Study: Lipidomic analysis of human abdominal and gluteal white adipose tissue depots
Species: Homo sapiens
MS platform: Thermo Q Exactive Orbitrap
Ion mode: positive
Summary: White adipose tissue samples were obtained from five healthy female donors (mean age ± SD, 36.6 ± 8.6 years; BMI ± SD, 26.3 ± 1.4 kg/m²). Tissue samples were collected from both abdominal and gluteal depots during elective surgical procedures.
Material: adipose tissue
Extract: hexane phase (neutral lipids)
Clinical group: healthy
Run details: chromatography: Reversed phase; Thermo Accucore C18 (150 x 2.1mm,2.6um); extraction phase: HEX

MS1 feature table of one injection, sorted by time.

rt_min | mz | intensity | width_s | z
13.35 | 703.5472 | 1.9e5 | 13 | -
13.35 | 818.1888 | 1.8e5 | 16 | 1
13.35 | 756.6387 | 1.5e5 | 19 | -
13.35 | 742.6206 | 1.1e5 | 27 | -
13.35 | 330.2642 | 7.4e4 | 19 | -
13.39 | 687.5348 | 1.0e6 | 11 | 1
13.39 | 666.6033 | 9.3e5 | 13 | 1
13.39 | 603.5349 | 8.4e5 | 13 | 1
13.39 | 711.5144 | 6.4e5 | 11 | -
13.39 | 682.5779 | 5.8e5 | 11 | -
13.39 | 729.5850 | 5.1e5 | 11 | -
13.39 | 728.5811 | 5.0e5 | 11 | -
13.39 | 621.5460 | 2.9e5 | 13 | -
13.39 | 733.5373 | 2.8e5 | 11 | 1
13.39 | 596.6097 | 2.2e5 | 11 | -
13.39 | 416.3740 | 1.6e5 | 239 | -
13.39 | 522.3855 | 1.1e5 | 136 | -
13.39 | 288.2536 | 8.0e4 | 56 | -
13.44 | 339.2894 | 1.6e6 | 19 | 1
13.44 | 633.5078 | 8.1e5 | 29 | 1
13.44 | 493.3510 | 1.7e5 | 198 | -
13.44 | 782.6503 | 1.3e5 | 21 | -
13.44 | 824.7001 | 1.1e5 | 16 | -
13.44 | 672.5259 | 9.7e4 | 35 | -
13.44 | 575.5030 | 9.2e4 | 53 | -
13.44 | 550.4174 | 9.1e4 | 51 | -
13.44 | 860.5963 | 8.8e4 | 174 | -
13.44 | 257.0998 | 8.6e4 | 193 | -
13.44 | 731.5801 | 8.6e4 | 11 | -
13.44 | 537.3563 | 8.2e4 | 29 | -
13.44 | 879.7479 | 7.7e4 | 43 | -
13.44 | 692.5823 | 7.6e4 | 13 | -
13.44 | 553.3914 | 7.5e4 | 32 | -
13.44 | 255.1594 | 6.7e4 | 48 | -
13.48 | 577.5190 | 1.6e6 | 13 | 1
13.48 | 667.5275 | 1.4e6 | 13 | 1
13.48 | 685.4981 | 1.3e6 | 13 | 1
13.48 | 641.5886 | 5.1e5 | 16 | -
13.48 | 702.4893 | 3.8e5 | 13 | -
13.48 | 675.4701 | 3.4e5 | 11 | 1
